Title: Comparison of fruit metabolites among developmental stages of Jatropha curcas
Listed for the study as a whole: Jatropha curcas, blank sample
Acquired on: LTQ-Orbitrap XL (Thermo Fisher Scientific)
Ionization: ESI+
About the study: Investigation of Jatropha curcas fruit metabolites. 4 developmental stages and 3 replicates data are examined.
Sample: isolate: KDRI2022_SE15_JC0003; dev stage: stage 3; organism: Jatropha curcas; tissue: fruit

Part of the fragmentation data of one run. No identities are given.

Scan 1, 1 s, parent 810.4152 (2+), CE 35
666.120 (0.208)
679.831 (0.420)
680.484 (0.436)
722.646 (0.181)
736.345 (1.000)
737.107 (0.871)
788.071 (0.255)
793.632 (0.112)
802.080 (0.123)
1065.472 (0.152)
1164.461 (0.256)
1165.455 (0.191)
1221.519 (0.124)
1222.507 (0.082)

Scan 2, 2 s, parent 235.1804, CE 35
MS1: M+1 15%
86.085 (1.000)
87.082 (0.059)

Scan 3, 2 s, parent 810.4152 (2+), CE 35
666.182 (0.183)
680.167 (0.615)
680.983 (0.135)
722.764 (0.169)
736.720 (1.000)
737.478 (0.261)
788.391 (0.173)
802.098 (0.579)
1065.484 (0.079)
1066.485 (0.082)
1164.455 (0.186)
1165.488 (0.230)
1221.471 (0.059)
1222.537 (0.085)

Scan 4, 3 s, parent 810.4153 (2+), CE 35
665.874 (0.094)
666.601 (0.080)
680.059 (0.492)
681.020 (0.094)
722.760 (0.160)
736.588 (1.000)
737.413 (0.161)
787.889 (0.103)
788.580 (0.085)
802.023 (0.110)
1164.515 (0.178)
1165.462 (0.098)
1221.517 (0.087)
1222.548 (0.060)

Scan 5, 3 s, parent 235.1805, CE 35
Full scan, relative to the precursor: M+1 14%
86.066 (1.000)

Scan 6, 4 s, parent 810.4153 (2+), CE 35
665.804 (0.093)
666.525 (0.154)
679.855 (0.395)
680.473 (0.521)
722.947 (0.107)
736.335 (0.542)
737.017 (1.000)
788.183 (0.199)
802.036 (0.757)
1065.443 (0.109)
1164.401 (0.220)
1165.488 (0.211)
1221.460 (0.094)
1222.448 (0.090)

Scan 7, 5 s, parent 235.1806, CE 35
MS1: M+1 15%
86.064 (1.000)
87.052 (0.061)

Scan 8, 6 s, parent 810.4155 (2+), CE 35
666.175 (0.194)
680.166 (0.728)
680.982 (0.203)
722.727 (0.187)
736.480 (0.625)
737.094 (1.000)
788.231 (0.210)
802.132 (0.816)
802.968 (0.091)
1065.445 (0.091)
1066.405 (0.105)
1164.454 (0.206)
1165.495 (0.260)
1222.534 (0.113)

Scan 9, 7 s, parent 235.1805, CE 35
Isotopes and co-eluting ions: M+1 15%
86.082 (1.000)
87.079 (0.062)

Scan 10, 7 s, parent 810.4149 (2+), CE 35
666.641 (0.146)
679.788 (0.281)
680.466 (0.565)
723.037 (0.150)
736.357 (0.559)
737.028 (1.000)
788.166 (0.203)
801.866 (0.482)
802.513 (0.354)
1065.459 (0.100)
1066.436 (0.097)
1164.394 (0.202)
1165.455 (0.208)
1221.534 (0.099)

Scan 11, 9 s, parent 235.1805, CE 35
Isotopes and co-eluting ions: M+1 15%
86.070 (1.000)
87.104 (0.066)

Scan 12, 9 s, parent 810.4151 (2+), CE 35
666.190 (0.177)
680.198 (0.580)
681.007 (0.140)
722.718 (0.150)
736.721 (1.000)
737.461 (0.349)
788.503 (0.192)
801.796 (0.212)
802.506 (0.450)
1066.494 (0.092)
1164.408 (0.137)
1165.453 (0.230)
1166.455 (0.072)
1222.513 (0.100)

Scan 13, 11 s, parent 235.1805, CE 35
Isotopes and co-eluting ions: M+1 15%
86.044 (1.000)
87.115 (0.052)

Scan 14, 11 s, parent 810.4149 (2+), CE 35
666.538 (0.144)
679.813 (0.263)
680.560 (0.504)
722.730 (0.156)
736.300 (0.397)
736.993 (1.000)
788.603 (0.169)
802.170 (0.735)
1065.472 (0.086)
1066.421 (0.069)
1164.430 (0.180)
1165.492 (0.200)
1221.511 (0.076)
1222.476 (0.084)

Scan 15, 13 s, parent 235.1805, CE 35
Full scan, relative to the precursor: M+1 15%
86.051 (1.000)

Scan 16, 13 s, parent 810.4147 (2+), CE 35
666.124 (0.160)
680.128 (0.596)
681.031 (0.151)
722.720 (0.144)
736.285 (0.335)
737.021 (1.000)
788.217 (0.160)
801.789 (0.224)
802.453 (0.447)
1065.531 (0.078)
1164.450 (0.139)
1165.486 (0.209)
1221.711 (0.091)
1222.553 (0.080)

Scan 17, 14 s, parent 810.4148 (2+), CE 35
665.820 (0.138)
666.556 (0.125)
680.066 (0.868)
681.005 (0.166)
723.097 (0.176)
736.294 (1.000)
736.926 (0.833)
737.638 (0.286)
787.872 (0.178)
788.532 (0.128)
801.774 (0.231)
1065.426 (0.138)
1164.429 (0.303)
1165.556 (0.220)

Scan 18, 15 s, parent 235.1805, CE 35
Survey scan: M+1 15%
86.044 (1.000)
87.085 (0.060)

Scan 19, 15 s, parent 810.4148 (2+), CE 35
666.189 (0.186)
679.850 (0.248)
680.487 (0.404)
722.770 (0.167)
736.664 (1.000)
737.458 (0.250)
788.542 (0.182)
801.846 (0.349)
802.533 (0.243)
1065.472 (0.085)
1066.541 (0.065)
1164.476 (0.188)
1165.455 (0.186)
1221.574 (0.089)

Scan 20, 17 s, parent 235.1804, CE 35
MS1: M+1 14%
86.038 (1.000)
87.094 (0.056)

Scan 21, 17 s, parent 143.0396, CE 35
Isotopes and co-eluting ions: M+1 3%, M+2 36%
102.020 (1.000)
119.973 (0.078)

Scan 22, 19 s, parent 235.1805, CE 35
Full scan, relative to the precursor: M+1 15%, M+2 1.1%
86.071 (1.000)
87.120 (0.059)

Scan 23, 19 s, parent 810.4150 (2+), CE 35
666.524 (0.154)
679.833 (0.354)
680.531 (0.502)
722.657 (0.180)
736.323 (0.519)
737.056 (1.000)
788.183 (0.195)
801.853 (0.519)
802.517 (0.320)
1065.379 (0.106)
1164.422 (0.252)
1165.479 (0.188)
1221.460 (0.099)
1222.500 (0.098)

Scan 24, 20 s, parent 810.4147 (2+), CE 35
666.096 (0.259)
679.791 (0.533)
680.528 (0.571)
722.664 (0.210)
736.299 (0.938)
737.025 (1.000)
787.829 (0.171)
788.463 (0.109)
801.763 (0.249)
994.368 (0.107)
1065.357 (0.153)
1164.407 (0.308)
1165.450 (0.200)
1221.428 (0.119)

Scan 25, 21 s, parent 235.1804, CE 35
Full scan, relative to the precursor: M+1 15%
86.077 (1.000)
87.103 (0.052)

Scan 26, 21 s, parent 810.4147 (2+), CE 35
665.874 (0.093)
666.597 (0.136)
680.069 (0.696)
680.996 (0.159)
722.644 (0.153)
736.289 (0.417)
737.002 (1.000)
788.285 (0.174)
801.843 (0.393)
802.534 (0.365)
1065.430 (0.119)
1164.469 (0.214)
1165.544 (0.204)
1222.470 (0.088)

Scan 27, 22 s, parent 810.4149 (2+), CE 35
666.109 (0.112)
679.748 (0.261)
680.608 (0.307)
722.316 (0.087)
723.141 (0.070)
736.557 (1.000)
737.528 (0.201)
788.046 (0.162)
793.046 (0.054)
801.733 (0.103)
1065.478 (0.078)
1164.403 (0.151)
1165.472 (0.116)
1221.419 (0.077)

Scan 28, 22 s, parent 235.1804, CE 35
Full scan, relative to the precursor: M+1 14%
86.044 (1.000)
87.081 (0.056)

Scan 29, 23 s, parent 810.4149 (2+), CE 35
666.172 (0.177)
679.853 (0.255)
680.492 (0.460)
722.722 (0.155)
736.671 (1.000)
737.476 (0.240)
788.191 (0.121)
801.798 (0.329)
802.474 (0.322)
1065.504 (0.081)
1164.453 (0.173)
1165.423 (0.156)
1221.487 (0.074)
1222.474 (0.078)

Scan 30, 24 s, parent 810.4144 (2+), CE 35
665.854 (0.145)
666.556 (0.135)
680.107 (0.812)
681.090 (0.150)
722.410 (0.145)
736.338 (1.000)
736.952 (0.684)
737.574 (0.272)
788.085 (0.272)
802.105 (0.147)
1065.415 (0.131)
1164.408 (0.320)
1165.515 (0.180)
1221.587 (0.111)

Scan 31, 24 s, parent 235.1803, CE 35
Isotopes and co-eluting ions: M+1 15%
86.085 (1.000)
87.068 (0.057)

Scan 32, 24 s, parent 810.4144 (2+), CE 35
665.856 (0.080)
666.574 (0.101)
679.817 (0.232)
680.557 (0.430)
722.387 (0.071)
723.012 (0.081)
736.672 (1.000)
737.511 (0.182)
788.393 (0.195)
802.060 (0.631)
1065.406 (0.079)
1164.441 (0.203)
1165.449 (0.171)
1222.502 (0.081)

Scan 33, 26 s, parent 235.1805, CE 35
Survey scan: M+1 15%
86.079 (1.000)
87.086 (0.045)

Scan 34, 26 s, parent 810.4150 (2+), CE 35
665.837 (0.074)
666.479 (0.103)
680.151 (0.546)
681.010 (0.110)
722.737 (0.144)
736.652 (1.000)
737.469 (0.259)
788.503 (0.209)
801.793 (0.327)
802.472 (0.330)
1065.451 (0.096)
1164.395 (0.161)
1165.488 (0.184)
1221.516 (0.073)

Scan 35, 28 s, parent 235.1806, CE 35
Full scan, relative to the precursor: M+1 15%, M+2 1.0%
86.051 (1.000)
87.116 (0.055)
166.072 (0.024)

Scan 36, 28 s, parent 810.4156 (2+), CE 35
666.271 (0.165)
680.180 (0.590)
681.016 (0.159)
722.756 (0.172)
736.327 (0.354)
737.020 (1.000)
788.215 (0.195)
801.811 (0.255)
802.472 (0.396)
1065.425 (0.084)
1066.503 (0.078)
1164.467 (0.158)
1165.500 (0.210)
1222.572 (0.082)

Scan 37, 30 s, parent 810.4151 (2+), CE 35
666.490 (0.111)
679.770 (0.211)
680.382 (0.321)
681.043 (0.087)
722.712 (0.132)
736.688 (1.000)
737.627 (0.192)
788.377 (0.093)
789.030 (0.065)
801.836 (0.337)
802.502 (0.261)
1065.425 (0.071)
1164.526 (0.153)
1165.496 (0.140)

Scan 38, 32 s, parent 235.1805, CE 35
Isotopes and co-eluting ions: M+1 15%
86.074 (1.000)

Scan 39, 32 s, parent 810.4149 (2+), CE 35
666.431 (0.180)
679.876 (0.203)
680.493 (0.554)
723.260 (0.144)
736.475 (0.515)
737.128 (1.000)
788.299 (0.204)
801.632 (0.076)
802.331 (0.632)
1066.418 (0.095)
1164.422 (0.144)
1165.511 (0.262)
1166.523 (0.089)
1222.505 (0.129)

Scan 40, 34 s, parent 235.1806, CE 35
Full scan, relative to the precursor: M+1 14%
86.067 (1.000)
87.082 (0.064)

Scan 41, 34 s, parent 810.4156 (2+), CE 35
666.247 (0.156)
680.160 (0.645)
681.035 (0.140)
722.785 (0.154)
736.377 (0.349)
737.013 (1.000)
788.216 (0.125)
788.940 (0.091)
801.780 (0.224)
802.386 (0.373)
1066.442 (0.096)
1164.442 (0.152)
1165.456 (0.242)
1222.500 (0.090)

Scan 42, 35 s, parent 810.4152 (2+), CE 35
666.047 (0.201)
679.838 (0.473)
680.486 (0.517)
722.646 (0.184)
736.404 (1.000)
737.019 (0.957)
737.953 (0.084)
788.068 (0.266)
793.591 (0.120)
801.750 (0.212)
1065.383 (0.136)
1164.413 (0.330)
1165.508 (0.199)
1221.518 (0.119)

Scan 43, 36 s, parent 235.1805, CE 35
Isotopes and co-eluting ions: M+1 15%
86.053 (1.000)
87.083 (0.063)

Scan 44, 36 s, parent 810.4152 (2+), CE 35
666.209 (0.136)
680.176 (0.522)
681.028 (0.153)
723.089 (0.122)
736.391 (0.310)
737.049 (1.000)
788.174 (0.136)
801.625 (0.089)
802.302 (0.595)
1066.360 (0.077)
1164.418 (0.154)
1165.499 (0.204)
1166.447 (0.067)
1222.481 (0.097)

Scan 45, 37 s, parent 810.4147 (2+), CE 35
666.117 (0.126)
680.012 (0.461)
680.983 (0.120)
722.628 (0.132)
736.587 (1.000)
737.498 (0.191)
787.801 (0.085)
788.559 (0.112)
793.177 (0.066)
801.753 (0.151)
1065.399 (0.088)
1164.498 (0.185)
1165.482 (0.106)
1221.506 (0.068)

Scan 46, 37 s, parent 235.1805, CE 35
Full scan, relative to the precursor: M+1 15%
86.056 (1.000)
87.061 (0.057)

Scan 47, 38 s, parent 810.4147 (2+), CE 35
666.508 (0.136)
679.866 (0.310)
680.529 (0.531)
722.708 (0.178)
736.353 (0.547)
737.038 (1.000)
788.251 (0.198)
802.059 (0.709)
1065.426 (0.094)
1066.446 (0.081)
1164.448 (0.235)
1165.479 (0.204)
1221.426 (0.095)
1222.542 (0.106)

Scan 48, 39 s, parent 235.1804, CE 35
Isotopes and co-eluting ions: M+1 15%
86.067 (1.000)
87.113 (0.065)

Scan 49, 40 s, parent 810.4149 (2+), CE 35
666.482 (0.129)
680.317 (0.611)
722.774 (0.154)
736.773 (1.000)
737.527 (0.211)
788.274 (0.141)
801.601 (0.077)
802.333 (0.547)
1066.409 (0.064)
1164.402 (0.133)
1165.424 (0.186)
1166.531 (0.057)
1221.408 (0.058)
1222.485 (0.092)

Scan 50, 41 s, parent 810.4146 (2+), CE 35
666.165 (0.160)
680.196 (0.570)
681.141 (0.204)
722.755 (0.155)
736.756 (1.000)
737.412 (0.273)
788.279 (0.133)
789.056 (0.090)
801.831 (0.206)
802.594 (0.445)
1066.513 (0.094)
1164.437 (0.140)
1165.447 (0.223)
1222.505 (0.098)

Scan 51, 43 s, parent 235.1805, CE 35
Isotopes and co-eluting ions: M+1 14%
86.063 (1.000)
87.053 (0.059)

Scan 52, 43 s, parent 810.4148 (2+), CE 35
666.487 (0.157)
680.185 (0.546)
680.964 (0.131)
723.136 (0.109)
736.312 (0.280)
737.037 (1.000)
788.223 (0.149)
793.750 (0.077)
802.252 (0.604)
1065.438 (0.079)
1066.531 (0.080)
1164.454 (0.153)
1165.491 (0.204)
1222.501 (0.096)

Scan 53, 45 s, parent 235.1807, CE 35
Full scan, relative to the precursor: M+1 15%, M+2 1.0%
86.068 (1.000)
87.102 (0.056)

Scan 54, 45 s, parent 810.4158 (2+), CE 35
666.229 (0.168)
680.178 (0.510)
681.004 (0.167)
722.709 (0.123)
736.279 (0.198)
737.061 (1.000)
788.248 (0.165)
801.835 (0.243)
802.542 (0.408)
1065.483 (0.065)
1066.456 (0.071)
1164.485 (0.158)
1165.451 (0.217)
1222.504 (0.099)

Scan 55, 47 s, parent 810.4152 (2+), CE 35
665.870 (0.115)
666.547 (0.107)
679.818 (0.387)
680.503 (0.491)
722.678 (0.194)
736.434 (1.000)
737.103 (0.690)
787.818 (0.102)
788.574 (0.182)
802.005 (0.419)
1065.436 (0.117)
1164.509 (0.301)
1165.495 (0.179)
1221.543 (0.109)

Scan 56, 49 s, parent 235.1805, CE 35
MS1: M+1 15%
86.050 (1.000)

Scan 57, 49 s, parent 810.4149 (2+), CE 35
666.164 (0.164)
680.101 (0.633)
681.006 (0.141)
723.053 (0.142)
736.327 (0.345)
737.022 (1.000)
788.194 (0.144)
788.960 (0.081)
801.802 (0.350)
802.479 (0.368)
1066.501 (0.080)
1164.501 (0.216)
1165.479 (0.192)
1221.460 (0.086)

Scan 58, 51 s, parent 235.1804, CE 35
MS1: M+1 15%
86.091 (1.000)

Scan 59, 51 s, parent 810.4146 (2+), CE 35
666.523 (0.134)
679.827 (0.339)
680.560 (0.528)
722.743 (0.161)
736.312 (0.597)
737.045 (1.000)
788.399 (0.237)
801.842 (0.492)
802.516 (0.307)
1065.400 (0.109)
1164.452 (0.219)
1165.543 (0.196)
1221.482 (0.103)
1222.459 (0.096)

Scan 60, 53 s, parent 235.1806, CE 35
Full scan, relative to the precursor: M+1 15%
86.063 (1.000)

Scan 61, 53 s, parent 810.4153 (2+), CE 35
666.505 (0.118)
679.789 (0.200)
680.478 (0.551)
722.729 (0.134)
736.104 (0.082)
736.748 (1.000)
737.533 (0.231)
788.466 (0.174)
802.192 (0.679)
1065.398 (0.071)
1066.454 (0.086)
1164.429 (0.172)
1165.515 (0.227)
1222.545 (0.094)

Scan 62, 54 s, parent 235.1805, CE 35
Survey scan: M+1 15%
86.063 (1.000)

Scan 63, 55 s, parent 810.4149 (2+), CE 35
666.161 (0.145)
680.166 (0.534)
680.997 (0.153)
723.038 (0.148)
736.722 (1.000)
737.485 (0.272)
788.304 (0.166)
801.884 (0.189)
802.528 (0.324)
1065.480 (0.074)
1066.468 (0.076)
1164.508 (0.130)
1165.512 (0.222)
1222.536 (0.096)

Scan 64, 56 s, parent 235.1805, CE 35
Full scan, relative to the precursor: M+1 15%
86.042 (1.000)
87.065 (0.061)

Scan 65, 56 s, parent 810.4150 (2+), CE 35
666.128 (0.141)
680.163 (0.471)
680.973 (0.111)
722.742 (0.132)
736.155 (0.099)
736.902 (1.000)
788.247 (0.125)
801.803 (0.250)
802.460 (0.312)
1065.458 (0.070)
1066.520 (0.069)
1164.443 (0.151)
1165.531 (0.167)
1222.539 (0.070)

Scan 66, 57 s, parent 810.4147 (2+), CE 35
666.040 (0.173)
679.752 (0.300)
680.590 (0.363)
722.641 (0.149)
736.526 (1.000)
737.505 (0.204)
787.802 (0.078)
788.562 (0.072)
793.622 (0.093)
801.671 (0.165)
1065.292 (0.080)
1164.459 (0.235)
1165.493 (0.130)
1221.555 (0.068)

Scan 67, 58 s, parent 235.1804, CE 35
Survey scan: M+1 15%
86.071 (1.000)
87.083 (0.062)

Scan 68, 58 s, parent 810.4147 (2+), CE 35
665.836 (0.093)
666.529 (0.079)
679.756 (0.215)
680.493 (0.362)
722.692 (0.137)
736.630 (1.000)
737.469 (0.203)
788.513 (0.138)
801.825 (0.356)
802.530 (0.294)
1065.390 (0.073)
1164.455 (0.180)
1165.519 (0.160)
1222.560 (0.078)

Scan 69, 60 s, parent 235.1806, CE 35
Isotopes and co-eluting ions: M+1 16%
86.058 (1.000)
87.053 (0.061)

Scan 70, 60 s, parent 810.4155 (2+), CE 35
666.186 (0.141)
679.824 (0.269)
680.574 (0.422)
722.701 (0.136)
736.624 (1.000)
737.472 (0.234)
788.549 (0.143)
801.828 (0.345)
802.531 (0.260)
1065.450 (0.084)
1164.495 (0.190)
1165.485 (0.150)
1221.471 (0.064)
1222.528 (0.087)

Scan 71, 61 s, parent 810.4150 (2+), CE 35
666.104 (0.202)
680.081 (0.782)
681.036 (0.144)
722.435 (0.194)
723.251 (0.102)
736.332 (0.874)
736.995 (1.000)
788.090 (0.245)
793.703 (0.122)
801.707 (0.212)
1065.427 (0.122)
1164.429 (0.305)
1165.513 (0.232)
1221.611 (0.105)

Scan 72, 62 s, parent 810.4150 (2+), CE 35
665.864 (0.076)
666.558 (0.078)
679.867 (0.280)
680.570 (0.275)
722.652 (0.115)
736.581 (1.000)
737.583 (0.181)
787.786 (0.080)
788.529 (0.109)
801.807 (0.259)
1065.473 (0.097)
1164.509 (0.189)
1165.450 (0.124)
1221.524 (0.074)

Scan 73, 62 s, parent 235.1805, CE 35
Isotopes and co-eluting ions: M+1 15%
86.066 (1.000)
87.062 (0.429)
166.084 (0.154)

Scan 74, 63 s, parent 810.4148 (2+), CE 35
666.061 (0.267)
679.773 (0.393)
680.387 (0.417)
681.042 (0.195)
722.639 (0.197)
736.316 (0.979)
737.043 (1.000)
787.988 (0.258)
801.984 (0.223)
1065.389 (0.112)
1164.441 (0.354)
1165.533 (0.210)
1221.516 (0.157)
1222.621 (0.114)

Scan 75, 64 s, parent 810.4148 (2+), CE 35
666.070 (0.120)
679.859 (0.313)
680.582 (0.273)
722.434 (0.069)
723.217 (0.098)
736.567 (1.000)
737.612 (0.209)
788.023 (0.131)
801.776 (0.259)
802.557 (0.069)
1065.457 (0.068)
1164.414 (0.185)
1165.437 (0.124)
1221.505 (0.070)

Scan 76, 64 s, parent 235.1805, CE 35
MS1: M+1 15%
86.084 (1.000)
87.083 (0.456)
151.059 (0.021)
166.100 (0.144)
194.967 (0.020)
218.034 (0.022)

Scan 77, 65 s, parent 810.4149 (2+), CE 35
666.031 (0.221)
679.799 (0.432)
680.513 (0.454)
722.351 (0.129)
723.179 (0.142)
736.370 (1.000)
737.129 (0.940)
788.129 (0.249)
793.132 (0.109)
801.890 (0.248)
1065.373 (0.127)
1164.474 (0.293)
1165.540 (0.205)
1221.489 (0.139)

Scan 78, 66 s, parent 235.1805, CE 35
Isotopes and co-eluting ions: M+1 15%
86.043 (1.000)
87.049 (0.051)

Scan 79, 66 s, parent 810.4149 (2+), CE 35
666.151 (0.206)
679.780 (0.329)
680.451 (0.561)
722.325 (0.096)
723.123 (0.137)
736.332 (0.602)
737.041 (1.000)
788.202 (0.203)
801.849 (0.499)
802.489 (0.328)
1065.419 (0.111)
1164.533 (0.235)
1165.398 (0.222)
1221.560 (0.102)

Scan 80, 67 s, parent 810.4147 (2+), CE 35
666.037 (0.230)
679.811 (0.534)
680.639 (0.602)
722.587 (0.229)
736.289 (1.000)
736.924 (0.809)
737.575 (0.303)
787.892 (0.173)
788.522 (0.161)
802.019 (0.205)
1065.439 (0.121)
1164.487 (0.337)
1165.423 (0.194)
1221.400 (0.140)

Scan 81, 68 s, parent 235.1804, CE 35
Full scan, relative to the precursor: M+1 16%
86.054 (1.000)
87.101 (0.058)

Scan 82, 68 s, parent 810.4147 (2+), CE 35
666.596 (0.148)
679.811 (0.320)
680.542 (0.543)
722.708 (0.184)
736.364 (0.601)
737.043 (1.000)
788.210 (0.207)
801.772 (0.429)
802.471 (0.442)
1065.415 (0.094)
1066.497 (0.097)
1164.519 (0.245)
1165.496 (0.202)
1222.598 (0.107)

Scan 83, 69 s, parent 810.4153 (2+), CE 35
665.772 (0.104)
666.519 (0.147)
679.846 (0.476)
680.549 (0.433)
722.597 (0.187)
736.356 (0.994)
737.125 (1.000)
788.133 (0.243)
801.887 (0.231)
1065.382 (0.124)
1164.441 (0.309)
1165.529 (0.192)
1221.504 (0.112)
1222.529 (0.085)

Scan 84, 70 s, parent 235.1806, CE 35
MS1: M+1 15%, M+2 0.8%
86.081 (1.000)
87.075 (0.066)

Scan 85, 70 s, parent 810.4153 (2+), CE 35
666.536 (0.172)
679.796 (0.182)
680.509 (0.618)
722.731 (0.144)
736.743 (1.000)
737.453 (0.332)
788.582 (0.194)
802.194 (0.634)
1065.455 (0.061)
1066.509 (0.099)
1164.428 (0.144)
1165.456 (0.207)
1166.550 (0.066)
1222.524 (0.101)

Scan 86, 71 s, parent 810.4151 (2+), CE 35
665.839 (0.073)
666.600 (0.069)
679.781 (0.291)
680.506 (0.291)
722.443 (0.079)
736.593 (1.000)
737.575 (0.183)
788.072 (0.155)
793.616 (0.069)
801.894 (0.136)
1065.431 (0.089)
1164.444 (0.203)
1165.516 (0.112)
1221.521 (0.074)

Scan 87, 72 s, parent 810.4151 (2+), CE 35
666.161 (0.279)
680.062 (0.852)
680.888 (0.137)
723.100 (0.129)
736.354 (0.994)
737.051 (1.000)
788.077 (0.289)
801.780 (0.420)
802.585 (0.112)
1065.403 (0.153)
1066.415 (0.097)
1164.405 (0.325)
1165.519 (0.201)
1221.583 (0.138)

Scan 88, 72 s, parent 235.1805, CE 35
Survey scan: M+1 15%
86.037 (1.000)
87.078 (0.535)
166.124 (0.163)

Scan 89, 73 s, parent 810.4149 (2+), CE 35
665.886 (0.132)
680.038 (0.756)
681.073 (0.151)
722.626 (0.208)
736.264 (0.856)
737.096 (1.000)
787.769 (0.141)
788.542 (0.139)
801.735 (0.207)
1065.388 (0.151)
1164.501 (0.274)
1165.444 (0.186)
1221.614 (0.119)
1222.551 (0.123)

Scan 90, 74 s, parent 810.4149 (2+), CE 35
666.071 (0.110)
679.796 (0.283)
680.515 (0.298)
722.622 (0.125)
736.580 (1.000)
737.536 (0.250)
787.912 (0.109)
788.707 (0.124)
801.375 (0.062)
802.168 (0.276)
1065.391 (0.096)
1164.453 (0.173)
1165.495 (0.114)
1221.461 (0.074)

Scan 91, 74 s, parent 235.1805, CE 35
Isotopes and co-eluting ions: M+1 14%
86.082 (1.000)
87.051 (0.560)
150.990 (0.024)
166.099 (0.159)
195.013 (0.031)
218.085 (0.023)
